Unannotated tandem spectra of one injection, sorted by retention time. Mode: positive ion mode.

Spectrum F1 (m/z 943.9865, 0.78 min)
MAJOR, above 50% of base peak	319.894 / 780.159 / 845.881 / 903.945
MODERATE, 10-50%	105.860 / 380.718 / 747.216 / 922.035 / 940.818

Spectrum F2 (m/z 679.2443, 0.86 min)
MAJOR, above 50% of base peak	337.104 / 365.137
MODERATE, 10-50%	338.108 / 366.140

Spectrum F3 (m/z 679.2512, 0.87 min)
MAJOR, above 50% of base peak	337.105 / 365.132
MODERATE, 10-50%	338.108 / 365.089 / 366.139
MINOR, below 10%	337.047 / 365.009 / 367.138

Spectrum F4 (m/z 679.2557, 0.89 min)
MAJOR, above 50% of base peak	337.102 / 365.132
MODERATE, 10-50%	366.117 / 366.138
MINOR, below 10%	338.109 / 367.140

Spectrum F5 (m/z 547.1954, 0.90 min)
MAJOR, above 50% of base peak	337.100
MODERATE, 10-50%	233.071 / 338.108
MINOR, below 10%	115.959 / 311.164 / 337.012 / 338.064 / 339.102 / 424.098 / 495.167 / 508.964 / 510.105

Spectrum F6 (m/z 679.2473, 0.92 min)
MAJOR, above 50% of base peak	365.135
MODERATE, 10-50%	337.097 / 338.112 / 366.133
MINOR, below 10%	367.134

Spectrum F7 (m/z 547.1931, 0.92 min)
MAJOR, above 50% of base peak	337.101
MODERATE, 10-50%	233.073 / 338.083 / 338.116
MINOR, below 10%	235.053 / 237.025 / 283.029 / 285.179 / 307.154 / 336.937 / 339.065 / 339.101 / 340.056 / 353.168

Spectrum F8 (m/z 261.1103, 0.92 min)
MAJOR, above 50% of base peak	178.981 / 221.107 / 255.925 / 256.958

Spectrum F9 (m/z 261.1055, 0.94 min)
MAJOR, above 50% of base peak	261.106
MINOR, below 10%	150.012 / 221.075

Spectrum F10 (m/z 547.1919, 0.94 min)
MAJOR, above 50% of base peak	337.102
MODERATE, 10-50%	233.076 / 337.057 / 337.987 / 338.112
MINOR, below 10%	194.982 / 310.037 / 315.913 / 338.022 / 339.071 / 339.110 / 340.119 / 375.726 / 506.314

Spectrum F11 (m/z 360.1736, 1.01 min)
MAJOR, above 50% of base peak	163.074
MODERATE, 10-50%	105.035 / 215.013 / 300.260 / 320.225 / 329.303
MINOR, below 10%	164.936 / 184.871 / 338.912 / 356.015

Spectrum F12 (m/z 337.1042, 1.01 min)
MAJOR, above 50% of base peak	337.100
MINOR, below 10%	215.057 / 239.033 / 247.126 / 317.186 / 329.209 / 333.675

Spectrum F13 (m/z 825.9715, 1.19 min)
MAJOR, above 50% of base peak	825.975
MODERATE, 10-50%	105.034 / 266.878 / 325.210 / 337.915 / 338.906 / 339.906 / 471.905 / 509.312 / 656.942 / 693.931 / 761.241 / 821.994 / 823.930

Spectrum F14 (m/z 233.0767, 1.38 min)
MAJOR, above 50% of base peak	233.076
MODERATE, 10-50%	229.809
MINOR, below 10%	228.957

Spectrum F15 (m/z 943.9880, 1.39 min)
MAJOR, above 50% of base peak	943.982
MINOR, below 10%	250.894 / 341.908 / 365.116 / 365.145 / 480.476 / 498.876 / 565.920 / 575.270 / 599.210 / 609.055 / 657.983 / 738.443 / 941.462

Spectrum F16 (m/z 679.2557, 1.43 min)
MAJOR, above 50% of base peak	365.135
MODERATE, 10-50%	337.106 / 338.114 / 366.138
MINOR, below 10%	366.107 / 367.136 / 508.101

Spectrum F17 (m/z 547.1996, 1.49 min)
MAJOR, above 50% of base peak	337.106
MODERATE, 10-50%	338.081 / 338.119
MINOR, below 10%	217.127 / 233.072 / 339.091 / 339.127 / 365.105 / 365.151

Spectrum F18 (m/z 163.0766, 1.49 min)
MAJOR, above 50% of base peak	163.081
MODERATE, 10-50%	105.039

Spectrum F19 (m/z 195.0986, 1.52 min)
MAJOR, above 50% of base peak	195.102
MODERATE, 10-50%	99.077 / 177.089 / 178.049

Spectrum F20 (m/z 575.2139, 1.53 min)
MAJOR, above 50% of base peak	261.112 / 337.108 / 365.112 / 365.138
MODERATE, 10-50%	233.081 / 267.026 / 337.010 / 337.067 / 338.126 / 339.111 / 340.053 / 356.221 / 366.160 / 390.091

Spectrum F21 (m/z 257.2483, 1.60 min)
MAJOR, above 50% of base peak	257.248
MODERATE, 10-50%	83.051 / 140.159 / 158.107 / 201.162 / 248.094 / 250.949

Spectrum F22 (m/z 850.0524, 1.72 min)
MAJOR, above 50% of base peak	807.993
MODERATE, 10-50%	208.934 / 228.909 / 253.993 / 287.990 / 337.107 / 359.920 / 378.945 / 419.995 / 510.832 / 675.983 / 808.896 / 808.981 / 850.048

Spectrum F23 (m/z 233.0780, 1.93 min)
MAJOR, above 50% of base peak	233.075
MINOR, below 10%	191.024

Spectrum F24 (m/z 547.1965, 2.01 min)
MAJOR, above 50% of base peak	337.103
MODERATE, 10-50%	233.081 / 338.104
MINOR, below 10%	233.034 / 375.354 / 405.143 / 451.047

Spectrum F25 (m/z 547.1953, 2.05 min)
MAJOR, above 50% of base peak	337.106
MODERATE, 10-50%	233.081 / 337.031 / 338.102
MINOR, below 10%	259.947 / 321.928 / 338.056 / 339.103 / 350.982 / 470.848 / 507.310 / 514.197

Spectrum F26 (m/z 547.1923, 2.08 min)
MAJOR, above 50% of base peak	337.102
MODERATE, 10-50%	233.072 / 337.026 / 338.105
MINOR, below 10%	249.885 / 310.073 / 337.183 / 337.999 / 527.503

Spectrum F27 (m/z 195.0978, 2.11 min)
MAJOR, above 50% of base peak	195.096
MODERATE, 10-50%	105.029 / 133.086 / 181.137
MINOR, below 10%	155.000

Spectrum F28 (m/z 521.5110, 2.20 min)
MAJOR, above 50% of base peak	337.112
MODERATE, 10-50%	248.914 / 248.986 / 285.020 / 310.972 / 319.936 / 337.009 / 352.856 / 365.128 / 422.155 / 424.275 / 485.166 / 498.439 / 505.125

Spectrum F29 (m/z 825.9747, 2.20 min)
MAJOR, above 50% of base peak	300.037 / 337.100 / 407.058 / 447.902 / 581.925 / 637.254 / 694.975 / 695.938 / 821.831
MODERATE, 10-50%	263.890 / 293.867 / 336.910 / 437.935 / 582.947

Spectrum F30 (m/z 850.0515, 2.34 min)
MAJOR, above 50% of base peak	808.013
MODERATE, 10-50%	236.967 / 250.982 / 317.928 / 339.925 / 342.952 / 449.954 / 453.862 / 481.006 / 543.953 / 563.969 / 676.989 / 807.926 / 809.996

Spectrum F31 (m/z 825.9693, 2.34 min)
MAJOR, above 50% of base peak	825.964
MODERATE, 10-50%	236.958 / 245.894 / 263.828 / 335.897 / 337.928 / 345.938 / 357.872 / 398.983 / 413.930 / 469.928 / 561.955 / 581.940 / 805.301

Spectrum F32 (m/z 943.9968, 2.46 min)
MAJOR, above 50% of base peak	337.215 / 365.131 / 368.989 / 451.482 / 480.490 / 940.994
MODERATE, 10-50%	456.816 / 539.082 / 552.855 / 633.207 / 658.009 / 677.980 / 678.033 / 902.039

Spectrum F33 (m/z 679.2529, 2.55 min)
MAJOR, above 50% of base peak	337.103 / 365.135
MODERATE, 10-50%	366.135
MINOR, below 10%	337.049 / 338.109

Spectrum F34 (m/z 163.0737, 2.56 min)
MAJOR, above 50% of base peak	163.073
MODERATE, 10-50%	105.033

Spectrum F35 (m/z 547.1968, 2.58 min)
MAJOR, above 50% of base peak	337.106
MODERATE, 10-50%	233.080 / 338.111
MINOR, below 10%	149.068 / 195.981 / 229.923 / 233.056 / 234.094 / 272.100 / 329.200 / 337.025 / 338.014 / 339.112 / 527.478

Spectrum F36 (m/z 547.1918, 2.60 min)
MAJOR, above 50% of base peak	337.104
MODERATE, 10-50%	233.078 / 338.107
MINOR, below 10%	183.803 / 295.190 / 337.033 / 338.057 / 339.120

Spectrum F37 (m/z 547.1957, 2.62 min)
MAJOR, above 50% of base peak	337.102
MODERATE, 10-50%	233.080 / 338.107
MINOR, below 10%	131.975 / 235.139 / 246.928 / 365.160

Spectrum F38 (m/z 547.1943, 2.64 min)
MAJOR, above 50% of base peak	337.103
MODERATE, 10-50%	233.079 / 338.111
MINOR, below 10%	75.086 / 197.011 / 233.045 / 234.083 / 337.026 / 339.114 / 415.182

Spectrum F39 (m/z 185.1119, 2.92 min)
MAJOR, above 50% of base peak	116.977 / 140.026 / 164.081 / 167.137 / 181.940
MODERATE, 10-50%	141.995

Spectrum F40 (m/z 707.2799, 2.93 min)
MAJOR, above 50% of base peak	365.136
MODERATE, 10-50%	366.065 / 366.115 / 366.137
MINOR, below 10%	157.117 / 215.017 / 244.094 / 337.115 / 338.092 / 338.117 / 367.117 / 367.161 / 391.059 / 591.899

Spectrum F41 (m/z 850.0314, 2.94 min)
MAJOR, above 50% of base peak	807.995
MODERATE, 10-50%	250.878 / 259.938 / 296.142 / 299.931 / 319.954 / 331.860 / 449.001 / 523.941 / 635.966 / 655.938 / 807.785 / 807.922 / 809.019

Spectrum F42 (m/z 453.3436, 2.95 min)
MAJOR, above 50% of base peak	453.339
MODERATE, 10-50%	100.110 / 161.859 / 233.021 / 331.001 / 352.016 / 355.251 / 415.209 / 417.315 / 435.179 / 435.335
MINOR, below 10%	140.059 / 226.204 / 229.168

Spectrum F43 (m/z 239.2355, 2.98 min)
MAJOR, above 50% of base peak	163.076
MODERATE, 10-50%	86.110 / 105.036 / 117.079 / 163.054 / 177.046 / 177.085 / 235.060
MINOR, below 10%	182.086

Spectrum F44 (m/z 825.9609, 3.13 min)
MAJOR, above 50% of base peak	825.963
MODERATE, 10-50%	249.043 / 263.908 / 284.895 / 333.896 / 337.104 / 353.903 / 445.072 / 449.878 / 467.929 / 469.145 / 583.948 / 588.264 / 695.922

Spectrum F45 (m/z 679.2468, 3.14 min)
MAJOR, above 50% of base peak	337.103 / 365.137
MODERATE, 10-50%	366.137
MINOR, below 10%	338.105 / 366.077 / 367.149

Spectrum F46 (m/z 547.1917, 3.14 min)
MAJOR, above 50% of base peak	337.106
MODERATE, 10-50%	233.078 / 338.109
MINOR, below 10%	248.908 / 261.088 / 338.060 / 339.106 / 339.128 / 343.227 / 355.129 / 365.134 / 378.122 / 488.059 / 527.485

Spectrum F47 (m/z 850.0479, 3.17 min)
MAJOR, above 50% of base peak	807.999
MODERATE, 10-50%	247.934 / 275.025 / 313.103 / 410.932 / 451.960 / 494.105 / 521.975 / 563.951 / 655.891 / 807.906 / 808.997 / 847.946 / 850.059

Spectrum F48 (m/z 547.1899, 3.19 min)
MAJOR, above 50% of base peak	337.108
MODERATE, 10-50%	233.078 / 338.099
MINOR, below 10%	164.920 / 261.112 / 321.923 / 337.026 / 338.029 / 338.054 / 339.095 / 362.995 / 389.101 / 487.835 / 526.974

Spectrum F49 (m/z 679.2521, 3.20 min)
MAJOR, above 50% of base peak	365.135
MODERATE, 10-50%	337.101 / 338.111 / 366.136

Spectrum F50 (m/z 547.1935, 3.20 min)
MAJOR, above 50% of base peak	337.104
MODERATE, 10-50%	233.078 / 338.104
MINOR, below 10%	139.143 / 234.076 / 257.064 / 275.095 / 322.076 / 337.039 / 351.161 / 371.070 / 455.783 / 490.213 / 507.112

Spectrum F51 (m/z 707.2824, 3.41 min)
MAJOR, above 50% of base peak	365.138
MODERATE, 10-50%	366.107 / 366.145
MINOR, below 10%	206.982 / 284.992 / 337.099 / 363.026 / 407.061 / 409.053 / 411.016 / 453.318 / 523.168 / 628.823 / 704.138

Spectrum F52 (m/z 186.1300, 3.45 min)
MAJOR, above 50% of base peak	163.117 / 186.130
MODERATE, 10-50%	100.057 / 105.038 / 145.103 / 168.078 / 170.028 / 181.127 / 181.953
MINOR, below 10%	95.127 / 99.027 / 162.012 / 163.934 / 168.123

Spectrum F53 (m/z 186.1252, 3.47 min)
MAJOR, above 50% of base peak	163.103 / 181.134
MODERATE, 10-50%	139.114 / 142.978 / 151.091 / 154.957 / 163.073 / 178.989 / 181.952

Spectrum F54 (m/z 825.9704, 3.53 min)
MAJOR, above 50% of base peak	825.961
MODERATE, 10-50%	277.886 / 293.912 / 303.980 / 331.206 / 337.091 / 337.901 / 380.257 / 449.943 / 471.935 / 505.302 / 693.945 / 763.247 / 821.985

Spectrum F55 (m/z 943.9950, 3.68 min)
MAJOR, above 50% of base peak	944.002
MINOR, below 10%	205.130 / 266.178 / 267.101 / 377.092 / 499.208 / 595.947 / 609.281 / 609.316 / 678.953 / 790.009 / 849.492 / 885.450 / 888.703

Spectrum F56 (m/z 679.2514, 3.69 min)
MAJOR, above 50% of base peak	337.100 / 365.136
MODERATE, 10-50%	366.139
MINOR, below 10%	338.107 / 367.129

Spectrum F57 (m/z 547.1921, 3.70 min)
MAJOR, above 50% of base peak	337.106
MODERATE, 10-50%	233.076 / 338.106
MINOR, below 10%	233.030 / 339.126 / 365.144

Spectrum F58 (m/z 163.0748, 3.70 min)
MAJOR, above 50% of base peak	163.073
MODERATE, 10-50%	105.031
MINOR, below 10%	98.045

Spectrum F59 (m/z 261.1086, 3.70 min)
MAJOR, above 50% of base peak	261.106
MODERATE, 10-50%	257.258

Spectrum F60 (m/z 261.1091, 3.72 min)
MAJOR, above 50% of base peak	261.106
MODERATE, 10-50%	260.876
MINOR, below 10%	259.842 / 261.153 / 261.304

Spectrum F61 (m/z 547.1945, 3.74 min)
MAJOR, above 50% of base peak	337.102
MODERATE, 10-50%	233.076 / 338.109
MINOR, below 10%	234.087 / 337.008 / 366.149

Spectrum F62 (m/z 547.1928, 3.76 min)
MAJOR, above 50% of base peak	337.105
MODERATE, 10-50%	338.073 / 338.112
MINOR, below 10%	217.089 / 233.041 / 233.081 / 234.081 / 311.195 / 327.996 / 337.008 / 372.274 / 378.136 / 477.197 / 485.116

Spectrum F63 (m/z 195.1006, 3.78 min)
MAJOR, above 50% of base peak	195.098
MODERATE, 10-50%	117.993 / 120.999 / 139.115 / 153.939 / 177.032

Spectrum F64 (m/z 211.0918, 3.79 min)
MAJOR, above 50% of base peak	149.060
MODERATE, 10-50%	105.036 / 150.064 / 165.964 / 193.091
MINOR, below 10%	97.104 / 104.994 / 149.005 / 178.999 / 186.956

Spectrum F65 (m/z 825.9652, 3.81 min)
MAJOR, above 50% of base peak	825.966
MODERATE, 10-50%	263.905 / 274.914 / 337.114 / 337.892 / 358.900 / 362.910 / 375.894 / 453.939 / 471.896 / 608.858 / 670.642 / 693.955 / 822.025

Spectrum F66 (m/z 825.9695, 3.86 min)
MAJOR, above 50% of base peak	825.968
MODERATE, 10-50%	212.929 / 247.862 / 263.904 / 319.937 / 321.932 / 329.920 / 331.915 / 339.899 / 373.008 / 447.859 / 541.183 / 600.979 / 743.117

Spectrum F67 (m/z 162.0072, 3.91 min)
MAJOR, above 50% of base peak	88.999 / 105.036

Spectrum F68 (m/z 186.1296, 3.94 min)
MAJOR, above 50% of base peak	163.115 / 181.108 / 186.129
MODERATE, 10-50%	121.096 / 123.946 / 124.091 / 125.064 / 127.090 / 128.098 / 163.086 / 164.114 / 165.119 / 181.125 / 182.133

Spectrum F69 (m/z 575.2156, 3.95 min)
MAJOR, above 50% of base peak	337.102 / 365.133 / 366.137
MODERATE, 10-50%	247.091 / 261.077 / 261.115 / 264.211 / 289.218 / 311.318 / 338.102
MINOR, below 10%	327.068 / 513.177 / 541.168 / 572.837

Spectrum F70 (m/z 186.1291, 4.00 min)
MAJOR, above 50% of base peak	163.116 / 186.130
MODERATE, 10-50%	125.011 / 146.935 / 162.881 / 163.086 / 167.111 / 181.124
MINOR, below 10%	145.103 / 163.069

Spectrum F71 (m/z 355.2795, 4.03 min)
MAJOR, above 50% of base peak	355.278
MODERATE, 10-50%	121.099 / 162.856 / 164.996 / 225.150 / 285.050 / 313.994
MINOR, below 10%	201.028 / 277.097 / 353.081

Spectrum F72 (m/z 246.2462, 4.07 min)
MAJOR, above 50% of base peak	246.244
MODERATE, 10-50%	123.117 / 150.066 / 226.160 / 227.094 / 229.047
MINOR, below 10%	124.091

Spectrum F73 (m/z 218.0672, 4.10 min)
MAJOR, above 50% of base peak	105.032
MODERATE, 10-50%	134.884 / 160.966 / 160.997 / 165.994 / 197.004 / 215.027
MINOR, below 10%	204.205

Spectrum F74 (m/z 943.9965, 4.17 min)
MAJOR, above 50% of base peak	943.999
MODERATE, 10-50%	337.066 / 376.181 / 433.901 / 439.079 / 443.109 / 452.853 / 473.248 / 587.212 / 627.972 / 647.411 / 679.097 / 879.643 / 920.034

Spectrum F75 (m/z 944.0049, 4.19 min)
MAJOR, above 50% of base peak	251.856 / 319.005 / 337.096 / 338.116 / 339.214 / 398.869 / 496.470 / 501.156 / 628.888 / 716.322 / 881.856
MODERATE, 10-50%	421.119 / 604.507 / 789.961

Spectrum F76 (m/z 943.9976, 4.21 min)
MAJOR, above 50% of base peak	944.006
MODERATE, 10-50%	272.072 / 337.065 / 941.428
MINOR, below 10%	241.259 / 249.053 / 320.897 / 337.116 / 337.135 / 353.226 / 406.959 / 471.070 / 591.254 / 595.073

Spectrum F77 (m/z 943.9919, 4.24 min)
MAJOR, above 50% of base peak	943.991
MODERATE, 10-50%	292.920 / 308.953 / 738.122
MINOR, below 10%	337.099 / 382.960 / 505.022 / 539.067 / 593.068 / 600.002 / 604.047 / 608.891 / 663.318 / 853.439

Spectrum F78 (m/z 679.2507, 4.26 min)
MAJOR, above 50% of base peak	365.133
MODERATE, 10-50%	337.103 / 366.140
MINOR, below 10%	337.030 / 338.108 / 366.093 / 367.144

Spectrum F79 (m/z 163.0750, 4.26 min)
MAJOR, above 50% of base peak	105.033 / 163.072
MODERATE, 10-50%	106.032

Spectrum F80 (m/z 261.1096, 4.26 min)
MAJOR, above 50% of base peak	261.107
MODERATE, 10-50%	207.043

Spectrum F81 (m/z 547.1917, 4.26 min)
MAJOR, above 50% of base peak	337.099
MODERATE, 10-50%	233.079 / 234.082 / 338.109
MINOR, below 10%	134.968 / 151.992 / 239.273 / 328.173 / 336.993 / 339.117 / 365.146 / 506.300 / 508.014 / 509.212

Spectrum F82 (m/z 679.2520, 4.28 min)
MAJOR, above 50% of base peak	365.134
MODERATE, 10-50%	337.104 / 338.099 / 366.137
MINOR, below 10%	365.022

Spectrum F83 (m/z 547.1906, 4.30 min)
MAJOR, above 50% of base peak	337.102
MODERATE, 10-50%	233.076 / 338.101
MINOR, below 10%	133.963 / 201.079 / 211.052 / 227.931 / 234.086 / 270.908 / 278.867 / 284.855 / 336.976 / 337.031 / 338.065

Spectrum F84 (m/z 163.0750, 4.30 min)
MAJOR, above 50% of base peak	163.073
MODERATE, 10-50%	105.037 / 145.045
MINOR, below 10%	139.980

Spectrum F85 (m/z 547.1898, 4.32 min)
MAJOR, above 50% of base peak	337.103
MODERATE, 10-50%	233.080 / 338.107
MINOR, below 10%	232.975 / 247.088 / 251.129 / 337.011 / 338.018 / 339.118 / 372.068

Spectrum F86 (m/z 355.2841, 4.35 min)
MAJOR, above 50% of base peak	355.282
MODERATE, 10-50%	201.052 / 293.093 / 316.164 / 333.191 / 338.134

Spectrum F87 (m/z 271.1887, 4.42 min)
MAJOR, above 50% of base peak	271.185
MODERATE, 10-50%	143.105 / 207.172 / 229.032 / 247.079 / 256.942 / 269.136

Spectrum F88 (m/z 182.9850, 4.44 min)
MAJOR, above 50% of base peak	159.971
MODERATE, 10-50%	90.950 / 139.076 / 140.953 / 148.984 / 160.950 / 165.120 / 178.997

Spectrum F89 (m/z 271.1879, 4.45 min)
MAJOR, above 50% of base peak	271.186
MODERATE, 10-50%	129.092 / 219.063
MINOR, below 10%	95.086 / 97.031 / 105.039 / 123.084 / 203.010 / 212.215 / 224.948 / 226.119 / 244.070

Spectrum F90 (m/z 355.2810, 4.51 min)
MAJOR, above 50% of base peak	230.139 / 235.114 / 247.074 / 265.006 / 310.942
MODERATE, 10-50%	295.187 / 352.253 / 353.270

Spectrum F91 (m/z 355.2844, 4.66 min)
MAJOR, above 50% of base peak	91.041 / 273.979 / 285.057 / 296.186 / 315.036 / 327.183 / 353.100
MODERATE, 10-50%	235.091 / 241.934 / 331.063

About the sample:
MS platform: maXis
Sample: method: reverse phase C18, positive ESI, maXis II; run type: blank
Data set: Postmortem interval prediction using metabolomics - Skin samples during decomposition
